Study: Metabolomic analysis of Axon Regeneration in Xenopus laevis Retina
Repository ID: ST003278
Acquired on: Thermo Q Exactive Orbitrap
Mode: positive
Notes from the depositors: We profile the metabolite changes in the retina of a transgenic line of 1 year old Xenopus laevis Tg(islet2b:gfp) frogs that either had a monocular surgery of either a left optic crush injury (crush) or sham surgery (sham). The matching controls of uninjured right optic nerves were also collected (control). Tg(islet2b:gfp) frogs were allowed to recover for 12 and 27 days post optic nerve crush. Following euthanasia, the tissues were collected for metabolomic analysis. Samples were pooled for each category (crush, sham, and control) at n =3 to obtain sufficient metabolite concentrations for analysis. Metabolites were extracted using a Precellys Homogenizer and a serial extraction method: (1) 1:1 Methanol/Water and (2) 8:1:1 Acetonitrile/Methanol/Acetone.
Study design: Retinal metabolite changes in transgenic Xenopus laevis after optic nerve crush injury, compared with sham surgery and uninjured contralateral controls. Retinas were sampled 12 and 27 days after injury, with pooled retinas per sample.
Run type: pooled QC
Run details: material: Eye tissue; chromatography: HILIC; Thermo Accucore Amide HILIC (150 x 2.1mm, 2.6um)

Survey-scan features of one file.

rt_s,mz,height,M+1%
255,282.190,5.7e4,-
255,168.101,4.5e4,-
256,221.169,1.4e5,-
256,109.076,1.3e5,-
256,211.130,1.1e5,-
256,179.148,8.5e4,-
256,114.104,7.4e4,-
256,157.133,5.7e4,-
256,169.116,5.3e4,-
256,130.105,4.6e4,-
256,184.045,4.0e4,-
257,84.081,2.1e5,-
257,70.066,1.1e5,-
257,420.330,9.8e4,-
257,150.091,8.0e4,-
257,223.173,7.5e4,-
257,314.106,7.1e4,-
257,286.237,3.4e4,-
258,96.056,3.1e5,-
258,120.055,2.7e5,-
258,206.102,2.2e5,-
258,124.097,2.0e5,-
258,238.128,1.6e5,-
258,114.091,1.3e5,-
258,74.096,9.2e4,-
258,126.091,6.7e4,-
258,156.101,6.6e4,-
258,205.143,6.0e4,-
258,121.076,4.9e4,-
258,134.073,4.5e4,-
258,208.154,4.5e4,-
258,75.056,4.4e4,-
258,107.070,4.3e4,-
258,188.127,3.5e4,-
259,131.081,4.1e5,-
259,246.169,3.3e5,-
259,153.102,3.1e5,-
259,139.086,3.0e5,-
259,278.066,3.0e5,-
259,243.182,2.9e5,48
259,168.126,2.6e5,-
259,236.129,2.1e5,-
259,254.140,2.0e5,-
259,225.071,1.9e5,-
259,165.050,1.8e5,-
259,210.138,1.5e5,-
259,123.091,1.4e5,-
259,441.330,1.4e5,-
259,305.302,1.3e5,-
259,477.307,1.2e5,-
259,154.085,1.1e5,-
259,171.112,1.1e5,-
259,206.077,1.1e5,-
259,170.123,9.9e4,-
259,227.033,9.2e4,-
259,768.534,8.5e4,-
259,585.372,8.2e4,-
259,218.185,8.1e4,-
259,307.121,7.9e4,-
259,276.216,7.7e4,-
259,529.383,7.4e4,-
259,154.097,7.2e4,-
259,210.140,7.0e4,-
259,353.185,6.4e4,-
259,583.375,6.3e4,-
259,565.359,6.1e4,-
259,230.164,6.0e4,-
259,167.154,6.0e4,-
259,499.372,5.8e4,-
259,128.143,5.6e4,-
259,165.102,5.3e4,-
259,163.122,5.1e4,-
259,490.284,5.0e4,-
259,145.133,5.0e4,-
259,304.247,5.0e4,-
259,253.143,4.6e4,-
259,346.309,4.2e4,-
261,150.077,9.5e4,-
261,385.272,8.3e4,-
261,112.050,6.7e4,-
261,89.071,6.5e4,-
261,291.215,5.2e4,-
262,112.076,1.6e5,-
262,176.091,1.4e5,-
262,554.904,1.0e5,-
262,146.081,9.6e4,-
262,116.070,8.5e4,-
262,322.294,5.7e4,-
262,154.122,5.7e4,-
262,112.112,5.1e4,-
262,164.107,4.9e4,-
262,141.113,3.8e4,-
262,150.127,3.7e4,-
262,196.125,3.6e4,-
263,178.107,2.8e5,-
263,160.096,2.3e5,-
263,206.102,2.0e5,-
263,122.081,1.7e5,-
263,140.107,7.2e4,-
263,80.037,3.9e4,-
264,242.052,8.1e4,-
264,84.067,7.3e4,-
264,200.164,5.7e4,-
264,126.066,3.6e4,-
265,150.112,1.5e5,-
265,193.143,6.4e4,-
265,169.097,5.2e4,-
267,168.122,1.5e5,-
267,192.122,1.1e5,-
267,151.096,9.8e4,-
267,182.138,6.2e4,-
267,209.121,5.1e4,-
267,196.154,3.5e4,-
267,74.090,3.1e4,-
268,156.138,2.0e5,-
268,83.065,9.0e4,-
268,162.112,6.1e4,-
268,236.112,4.0e4,-
268,151.086,3.3e4,-
269,134.081,3.6e5,-
269,132.080,2.4e5,-
269,190.107,1.0e5,-
269,136.061,7.6e4,-
269,128.070,6.2e4,-
269,571.930,5.5e4,-
269,162.076,5.2e4,-
269,138.127,5.2e4,-
270,190.143,6.3e4,-
271,244.092,4.0e5,-
271,298.309,3.2e5,23
271,182.190,2.7e5,-
271,199.001,2.4e5,-
271,222.054,2.4e5,-
271,200.022,2.3e5,-
271,422.192,2.2e5,-
271,352.181,2.1e5,29
271,732.551,2.0e5,-
271,169.133,1.7e5,-
271,388.253,1.7e5,-
271,237.030,1.7e5,-
271,318.291,1.6e5,-
271,412.208,1.6e5,-
271,402.232,1.5e5,-
271,302.287,1.3e5,-
271,248.221,1.3e5,-
271,212.985,1.3e5,-
271,358.206,1.3e5,-
271,224.175,1.2e5,-
271,314.180,9.9e4,-
271,576.408,9.7e4,-
271,296.209,9.6e4,-
271,446.258,8.4e4,-
271,131.118,8.4e4,-
271,476.305,8.1e4,-
271,620.435,7.8e4,-
271,200.996,6.9e4,-
271,174.148,6.8e4,-
271,197.128,6.2e4,-
271,348.209,6.0e4,-
271,230.174,5.7e4,-
271,372.258,5.6e4,-
271,314.106,5.1e4,-
271,150.077,5.1e4,-
271,252.143,4.3e4,-
272,240.180,4.2e5,-
272,196.144,3.1e5,-
272,157.097,3.0e5,-
272,302.195,2.9e5,-
272,114.128,2.4e5,-
272,208.144,2.3e5,-
272,418.294,1.7e5,-
272,260.043,1.3e5,-
272,278.568,1.2e5,-
272,124.076,1.2e5,-
272,210.169,1.2e5,-
272,256.024,1.1e5,-
272,125.071,1.1e5,-
272,178.122,9.9e4,-
272,300.277,9.2e4,-
272,183.162,7.8e4,-
272,342.211,7.8e4,-
272,154.977,6.7e4,-
272,194.128,6.5e4,-
272,270.314,6.4e4,-
272,490.284,6.3e4,-
272,298.185,6.2e4,-
272,156.113,6.1e4,-
272,230.211,5.4e4,-
272,350.325,4.7e4,-
272,238.164,4.4e4,-
272,145.097,3.4e4,-
273,104.078,1.1e5,-
274,122.096,3.5e5,-
274,101.071,3.4e5,-
274,110.096,2.0e5,-
274,108.081,1.8e5,-
274,103.058,1.8e5,-
274,98.097,1.6e5,-
274,124.112,1.6e5,-
274,104.071,1.6e5,-
